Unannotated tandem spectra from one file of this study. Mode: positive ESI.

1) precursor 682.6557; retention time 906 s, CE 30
Peak m/z: 56.050,84.081,86.097,102.055,110.072,129.103,131.016,166.054,213.087,222.124,240.135,277.085,335.208,353.218,462.282,490.277,529.232,627.641,661.322,661.656,661.992,682.656
relative abundance: 1389,2294,2379,2542,3044,10000,1385,6421,1965,2448,8926,2249,3730,5059,2983,2913,1658,1378,2898,1967,1371,5405

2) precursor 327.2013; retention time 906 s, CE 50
Peak m/z: 55.054,55.934,56.965,69.070,72.081,80.948,84.960,87.044,89.060,98.984,102.970,120.981,158.928,165.923,175.908,176.938,193.918,198.920,226.915,234.900,252.910,263.905
relative abundance: 387,570,1632,416,457,467,3457,507,10000,1039,930,519,555,423,714,1085,434,458,532,378,542,750

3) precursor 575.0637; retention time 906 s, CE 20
Peak m/z: 248.149,524.547,524.797,570.565,570.811,571.061,571.308,575.063
relative abundance: 218,101,103,66,365,360,101,10000

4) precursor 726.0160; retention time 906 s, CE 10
Peak m/z: 166.053,277.084,294.112,441.180,542.227,720.012,720.346,720.677,721.008,726.016
relative abundance: 1740,116,644,251,248,257,588,408,69,10000

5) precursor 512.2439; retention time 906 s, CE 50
Peak m/z: 56.050,70.065,83.061,84.045,84.081,86.097,101.071,102.055,110.072,111.075,129.066,129.103,176.119,213.087,222.124,223.156,240.135,251.150,267.109,332.172,335.208,462.282
relative abundance: 1766,3352,596,8145,6479,6987,1039,4148,10000,656,632,6396,825,1143,567,594,1096,664,524,614,635,893

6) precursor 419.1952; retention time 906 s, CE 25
Peak m/z: 57.070,71.086,85.101,104.107,116.986,134.997,149.023,171.138,205.075,223.085,229.075,247.085,248.089,265.096,271.085,289.096,290.099,299.153,307.106,317.164,331.037,361.139
relative abundance: 381,870,544,361,326,580,826,252,1299,272,3398,8813,517,1426,320,10000,781,254,2534,410,275,574

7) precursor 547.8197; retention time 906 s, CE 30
Peak m/z: 60.042,80.946,86.094,87.053,128.105,129.100,173.127,174.130,201.122,226.118,244.128,264.268,339.202,357.212,452.286,470.297,497.790,498.041,506.955,507.289,530.530,547.821
relative abundance: 325,259,2443,377,347,1165,10000,813,1794,229,355,502,228,261,296,591,246,214,296,373,499,438

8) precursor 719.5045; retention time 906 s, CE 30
Peak m/z: 184.073,365.289,433.162,719.504
relative abundance: 185,178,177,10000

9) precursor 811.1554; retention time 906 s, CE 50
Peak m/z: 56.050,70.065,84.045,84.081,86.097,101.071,102.055,110.072,112.087,129.066,129.102,141.066,179.118,183.149,184.073,187.072,192.102,197.129,215.139,225.123,267.109,273.120
relative abundance: 958,8296,8438,3416,10000,5171,3115,8130,1107,1641,1544,948,1036,1504,1632,1187,2622,2788,5166,1444,1207,931

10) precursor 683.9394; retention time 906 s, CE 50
Peak m/z: 70.066,84.045,84.081,86.097,100.087,101.071,102.055,110.072,112.087,115.087,129.103,131.118,155.082,157.097,173.092,175.119,183.150,201.087,207.150,215.139,240.135,246.156
relative abundance: 9336,5059,4072,10000,734,1785,5078,3486,1019,931,2764,866,1742,860,3770,1176,1656,1644,895,651,706,1547

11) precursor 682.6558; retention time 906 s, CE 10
Peak m/z: 681.864,682.340,682.655,682.989
relative abundance: 420,99,9873,10000

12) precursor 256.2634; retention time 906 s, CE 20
Peak m/z: 57.070,81.070,84.960,88.076,89.060,102.091,186.923,204.933,214.918,232.928,256.263
relative abundance: 126,84,86,180,136,137,125,106,375,605,10000

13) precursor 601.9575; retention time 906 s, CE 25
Peak m/z: 70.065,86.060,86.096,110.071,143.118,171.077,171.113,263.139,264.142,480.209,482.227,488.229,488.564,488.899,496.231,527.739,544.920,545.254,545.588,545.922,577.274,577.775
relative abundance: 1410,1824,675,1194,3257,1716,1122,3728,603,688,580,4534,2917,1726,574,533,10000,8423,4128,1098,945,542

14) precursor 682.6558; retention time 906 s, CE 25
Peak m/z: 56.050,86.097,129.103,166.053,222.124,240.134,277.085,295.096,335.208,353.219,462.283,490.278,529.230,627.975,661.321,661.658,661.993,676.652,676.985,677.320,677.650,682.655
relative abundance: 215,407,1012,1476,353,1386,304,246,515,1056,271,669,442,272,882,1007,633,659,727,546,217,10000

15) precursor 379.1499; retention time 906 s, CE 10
Peak m/z: 287.237,355.875,361.139,379.150
relative abundance: 129,127,282,10000

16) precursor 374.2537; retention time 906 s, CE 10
Peak m/z: 244.929,245.924,288.955,289.951,332.875,332.945,334.158,350.920,350.957,374.253
relative abundance: 62,56,82,95,55,69,75,64,57,10000

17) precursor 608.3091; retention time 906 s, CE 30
Peak m/z: 69.069,70.065,84.080,86.096,87.099,110.071,120.080,129.102,199.180,200.139,200.184,227.175,246.098,252.109,256.144,284.139,333.130,337.198,351.141,365.193,394.147,412.198
relative abundance: 394,512,545,10000,478,822,493,1840,3811,346,383,836,464,1074,298,418,306,277,254,598,265,291

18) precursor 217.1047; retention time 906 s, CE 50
Peak m/z: 55.054,55.935,56.965,60.044,67.054,70.065,71.049,72.937,74.931,84.081,84.960,90.948,91.054,104.987,108.958,114.972,125.961,126.091,132.982,136.953,148.977,153.956
relative abundance: 1008,10000,4668,659,558,1400,682,1250,1066,1107,1132,2446,1060,1659,1244,5532,818,827,778,776,647,763

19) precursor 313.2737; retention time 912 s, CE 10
Peak m/z: 248.900,313.274
relative abundance: 122,10000

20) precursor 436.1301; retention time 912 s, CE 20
Peak m/z: 80.947,145.122,163.132,297.123,366.923,388.163,389.166,436.130
relative abundance: 82,64,103,114,78,2627,366,10000

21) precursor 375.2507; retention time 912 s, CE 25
Peak m/z: 72.080,80.947,82.944,90.976,132.986,135.002,203.902,217.929,232.928,245.924,250.938,263.935,280.991,286.975,292.926,304.985,334.159,335.166,375.250
relative abundance: 221,241,60,119,142,224,59,97,135,253,71,84,63,63,90,52,96,91,10000

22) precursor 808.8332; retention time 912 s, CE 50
Peak m/z: 70.065,72.081,84.045,86.097,102.055,115.087,116.071,120.081,127.050,129.102,141.066,155.045,158.092,169.061,175.119,187.072,214.082,228.098,238.082,242.077,243.145,256.093
relative abundance: 3906,6216,1765,3052,3159,1499,1671,10000,4248,2583,2386,1758,3083,1672,4607,1920,2637,2085,3291,2666,1826,3906

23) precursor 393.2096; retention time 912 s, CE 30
Peak m/z: 64.976,80.947,82.944,90.976,135.002,149.023,150.026,292.835,310.845,322.253,393.209
relative abundance: 92,167,55,91,118,163,77,56,130,59,10000

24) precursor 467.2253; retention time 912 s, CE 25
Peak m/z: 467.225
relative abundance: 10000

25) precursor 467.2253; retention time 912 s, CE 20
Peak m/z: 467.225
relative abundance: 10000

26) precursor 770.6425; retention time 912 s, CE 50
Peak m/z: 56.050,70.066,84.045,84.081,86.097,101.071,102.055,110.072,112.087,115.087,129.066,129.103,157.098,183.150,187.072,197.129,215.139,225.124,240.135,241.082,267.109,373.183
relative abundance: 801,10000,6704,6855,9253,4429,2620,7188,938,822,1383,4854,841,1858,1084,2313,4214,1126,1088,909,1178,781

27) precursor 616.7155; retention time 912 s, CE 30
Peak m/z: 70.065,84.045,84.081,86.097,101.071,102.055,115.087,129.102,141.066,183.150,187.072,197.129,211.144,215.139,225.124,290.146,307.133,353.182,373.183,437.181,502.226,566.224
relative abundance: 10000,5693,2129,8833,3772,5532,1317,1643,1165,2793,1229,6890,1019,4817,2010,980,1122,1866,1057,1517,984,1259

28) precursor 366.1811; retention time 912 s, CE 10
Peak m/z: 221.107,325.870,343.881,366.181
relative abundance: 88,58,193,10000

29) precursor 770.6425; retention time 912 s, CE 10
Peak m/z: 770.643,770.893
relative abundance: 5938,10000

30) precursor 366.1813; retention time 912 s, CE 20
Peak m/z: 90.976,172.096,221.107,222.111,298.936,325.871,343.881,366.181
relative abundance: 54,236,2969,262,75,103,242,10000

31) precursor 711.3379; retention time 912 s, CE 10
Peak m/z: 447.191,594.259,693.326,701.866,711.337
relative abundance: 287,344,62,75,10000

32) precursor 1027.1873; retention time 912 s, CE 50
Peak m/z: 56.050,70.066,83.061,84.045,84.081,86.097,101.072,102.055,110.072,112.088,115.087,129.066,129.103,183.150,187.072,195.077,197.129,215.140,225.124,240.135,241.083,267.109
relative abundance: 814,6309,1003,6792,5361,6938,5366,2157,10000,1447,1287,1616,4431,1670,1061,845,2198,3684,1182,1166,1030,1100

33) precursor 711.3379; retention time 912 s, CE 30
Peak m/z: 56.050,70.065,84.045,86.097,101.071,102.055,110.072,120.081,169.134,187.072,197.129,215.139,233.132,254.150,261.127,265.155,310.140,318.148,334.140,383.193,419.196,447.191
relative abundance: 1194,724,1281,1849,1438,709,3472,3228,1904,1080,1497,1333,10000,717,7778,2448,1095,2483,1110,1030,738,1970

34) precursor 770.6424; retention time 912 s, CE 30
Peak m/z: 70.066,84.045,84.081,86.097,101.071,102.055,129.103,183.150,197.129,211.145,215.139,225.124,243.134,353.182,449.717,481.716,482.218,525.233,754.894,755.144,766.389,770.643
relative abundance: 6602,1912,4377,8477,4326,1490,6641,4709,2148,2158,10000,1926,1801,1681,2598,8657,4075,1945,1836,1515,1799,3052

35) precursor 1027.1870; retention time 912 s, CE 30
Peak m/z: 84.045,84.081,86.097,101.071,110.072,129.103,197.129,215.139,225.124,240.135,242.150,258.109,267.109,353.182,371.193,373.183,437.181,631.852,645.853,710.371,766.914,1006.189
relative abundance: 3477,3235,3530,9551,8228,6001,2659,10000,3552,3281,3032,3953,3899,3894,3845,4641,3901,2676,3835,3237,3010,2786

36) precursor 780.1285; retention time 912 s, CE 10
Peak m/z: 775.876,776.125,776.375,780.129
relative abundance: 102,109,100,10000

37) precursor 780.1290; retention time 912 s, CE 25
Peak m/z: 101.071,215.139,243.134,747.120,751.372,751.623,751.874,752.123,759.878,764.130,764.380,764.631,764.881,772.627,772.878,773.127,775.626,775.877,776.127,776.377,776.628,780.129
relative abundance: 751,2620,714,598,1060,1255,1235,782,582,871,1526,1189,803,595,725,629,2760,4850,4351,2774,1439,10000

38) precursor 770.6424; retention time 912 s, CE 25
Peak m/z: 70.066,86.097,129.103,215.139,481.716,482.218,482.718,525.232,677.704,706.715,707.049,707.383,754.643,754.893,755.144,755.395,766.140,766.390,766.641,766.891,767.141,770.642
relative abundance: 526,848,737,1206,3441,1707,557,891,529,869,953,596,1061,1798,1533,913,1076,1979,1766,1127,653,10000

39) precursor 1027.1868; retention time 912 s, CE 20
Peak m/z: 437.181,438.185,566.224,710.371,710.871,766.913,767.412,960.012,988.844,989.177,989.513,1005.855,1006.188,1006.522,1006.855,1016.052,1021.183,1021.517,1021.849,1022.182,1022.514,1027.187
relative abundance: 610,121,258,213,110,149,148,167,257,372,267,765,1085,850,458,103,240,623,510,371,188,10000

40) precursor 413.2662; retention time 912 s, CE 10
Peak m/z: 413.266
relative abundance: 10000

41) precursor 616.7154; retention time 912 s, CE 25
Peak m/z: 70.065,84.045,86.097,101.071,102.055,115.087,187.072,197.129,215.139,225.124,307.133,353.182,437.181,481.716,545.796,550.049,550.299,550.550,566.224,571.320,571.571,571.822
relative abundance: 9521,4895,7729,3831,10000,2117,3479,6504,7285,2561,2478,3337,4023,2383,2170,3689,4436,2898,5986,2966,3235,2310

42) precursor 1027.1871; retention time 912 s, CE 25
Peak m/z: 101.071,215.139,373.183,437.181,566.224,645.848,710.372,710.873,766.913,767.414,830.940,831.440,959.510,960.011,1005.855,1006.189,1006.522,1006.857,1021.516,1021.849,1022.182,1027.187
relative abundance: 984,1107,978,2373,1021,1185,1292,896,1510,1025,1164,963,1419,1317,3032,5214,3677,2079,1562,1361,1104,10000

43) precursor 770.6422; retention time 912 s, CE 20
Peak m/z: 86.097,215.139,437.182,481.716,482.217,482.718,525.232,677.704,706.714,707.049,754.643,754.894,755.144,755.395,755.645,766.140,766.391,766.641,766.891,767.140,767.387,770.643
relative abundance: 101,161,137,885,390,130,194,115,164,163,305,470,395,259,121,356,583,536,446,271,130,10000

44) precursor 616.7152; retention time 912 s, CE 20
Peak m/z: 102.055,215.139,437.181,550.049,550.299,550.550,566.224,571.321,571.571,571.822,578.320,578.570,578.821,609.712,609.912,610.112,613.113,613.314,613.514,613.714,613.915,616.716
relative abundance: 2942,2074,1703,2290,2971,1907,2617,3359,4133,2957,1844,2335,1543,2277,2157,1542,6362,10000,9443,5820,2593,1715

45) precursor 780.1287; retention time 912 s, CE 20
Peak m/z: 215.139,243.134,577.320,751.372,751.622,751.873,752.123,752.375,764.129,764.380,764.630,764.881,772.626,772.877,773.127,775.626,775.877,776.127,776.378,776.627,776.876,780.129
relative abundance: 338,159,154,354,605,443,347,169,239,431,358,147,152,251,182,976,1684,1411,1026,541,245,10000

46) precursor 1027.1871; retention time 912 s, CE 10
Peak m/z: 1027.187,1027.521
relative abundance: 5840,10000

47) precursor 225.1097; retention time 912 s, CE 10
Peak m/z: 140.996,141.959,143.997,159.969,161.970,162.007,179.980,180.018,182.985,184.986,185.023,200.973,201.973,203.023,220.906,221.033,225.110
relative abundance: 111,64,392,202,291,1473,70,375,52,264,165,80,115,65,76,50,10000

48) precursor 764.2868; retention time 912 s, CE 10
Peak m/z: 764.285
relative abundance: 10000

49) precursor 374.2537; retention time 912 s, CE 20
Peak m/z: 60.081,80.948,85.028,135.003,135.117,144.102,145.049,153.127,171.138,176.066,178.230,213.075,244.929,245.924,262.940,263.935,297.169,298.173,333.973,334.159,374.253
relative abundance: 235,66,102,88,194,56,67,155,273,81,70,106,199,181,107,98,551,63,84,82,10000

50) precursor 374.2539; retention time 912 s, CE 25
Peak m/z: 60.081,69.070,71.049,72.081,80.948,85.028,132.987,135.003,135.117,144.102,145.049,149.132,153.127,171.138,213.076,213.148,245.924,263.935,297.169,298.173,333.973,374.254
relative abundance: 956,164,153,237,162,634,168,209,1344,225,244,198,923,1301,356,177,252,140,1593,259,195,10000

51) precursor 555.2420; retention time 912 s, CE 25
Peak m/z: 555.238
relative abundance: 10000

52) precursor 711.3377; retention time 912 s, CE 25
Peak m/z: 56.050,84.045,86.097,101.071,110.072,120.081,169.134,187.072,197.129,215.139,233.132,261.127,265.155,318.148,334.140,383.193,419.196,447.191,448.194,530.261,566.263,594.259
relative abundance: 784,833,1278,1647,3401,2008,767,775,1122,1647,8662,10000,2925,2842,1904,1737,1460,6440,775,964,1149,1659

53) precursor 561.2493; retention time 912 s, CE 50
Peak m/z: 103.039,107.008,131.008,151.034,165.050,193.045,195.060,209.076,221.076,237.071,239.087,243.120,253.102,265.102,283.113,287.147,309.128,331.173,459.218,493.261,521.257,561.249
relative abundance: 115,169,170,459,109,114,544,150,116,160,878,262,156,321,418,351,213,147,119,190,144,10000

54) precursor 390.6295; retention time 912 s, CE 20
Peak m/z: 71.086,120.081,121.084,149.023,167.034,294.092,317.095,318.098,339.102,382.116
relative abundance: 161,10000,667,638,258,267,5435,202,100,420

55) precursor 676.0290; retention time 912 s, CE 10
Peak m/z: 477.789,536.755,537.257,676.028
relative abundance: 68,402,206,10000

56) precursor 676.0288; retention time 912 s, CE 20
Peak m/z: 70.062,72.078,86.094,185.163,213.157,421.247,459.718,460.220,460.721,463.792,464.293,477.789,478.290,492.232,510.230,536.755,537.257,537.759,554.826,555.328,670.359,676.029
relative abundance: 525,271,892,668,691,445,2656,1155,272,598,282,1162,494,309,381,10000,5244,1537,554,309,337,1020

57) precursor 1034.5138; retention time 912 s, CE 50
Peak m/z: 56.050,70.066,84.045,84.081,86.097,87.079,100.087,101.071,102.055,110.072,112.087,115.087,129.066,129.103,183.149,187.072,197.129,215.139,225.124,240.134,241.082,273.120
relative abundance: 1292,10000,8691,4561,7827,1339,1411,6431,2686,7939,2830,1915,1814,3638,1538,1115,2620,4912,1476,1053,1219,1176

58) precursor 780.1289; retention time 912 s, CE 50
Peak m/z: 56.050,70.065,84.045,84.081,86.097,101.071,102.055,110.072,112.087,113.071,115.087,129.066,129.103,141.066,170.118,175.119,183.149,197.129,207.150,215.139,225.124,241.082
relative abundance: 889,7202,9165,2898,10000,4927,3435,5039,1694,767,1251,1658,1714,951,1001,681,765,2908,930,4829,826,698

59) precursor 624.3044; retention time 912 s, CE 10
Peak m/z: 620.701,620.904,621.104,621.302,621.504,621.704,621.901,624.304
relative abundance: 453,725,579,402,200,211,111,10000

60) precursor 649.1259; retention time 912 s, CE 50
Peak m/z: 56.050,70.065,84.045,84.081,86.097,101.071,102.055,110.072,112.087,115.087,129.066,129.102,141.066,152.143,183.149,187.071,195.077,197.129,215.139,225.124,273.120,373.183
relative abundance: 956,10000,8457,5166,8823,2908,3064,4468,726,695,1124,2661,800,771,981,688,710,2529,1857,687,678,858

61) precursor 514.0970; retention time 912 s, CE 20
Peak m/z: 70.065,84.045,86.097,101.071,102.055,115.087,130.050,159.077,170.045,187.072,197.129,215.139,225.124,290.146,307.132,339.132,348.137,353.182,359.139,368.144,377.150,437.181
relative abundance: 10000,3193,5923,1180,8428,615,834,742,643,3083,2722,1328,1103,1270,993,1138,667,1495,859,766,649,3135

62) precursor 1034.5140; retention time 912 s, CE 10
Peak m/z: 171.983,320.919,367.245,372.347,412.357,544.888,737.133,996.841,1034.515
relative abundance: 93,103,100,103,97,112,99,109,10000

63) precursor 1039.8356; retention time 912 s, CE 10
Peak m/z: 1039.835,1040.170
relative abundance: 6108,10000

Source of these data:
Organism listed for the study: Homo sapiens
Data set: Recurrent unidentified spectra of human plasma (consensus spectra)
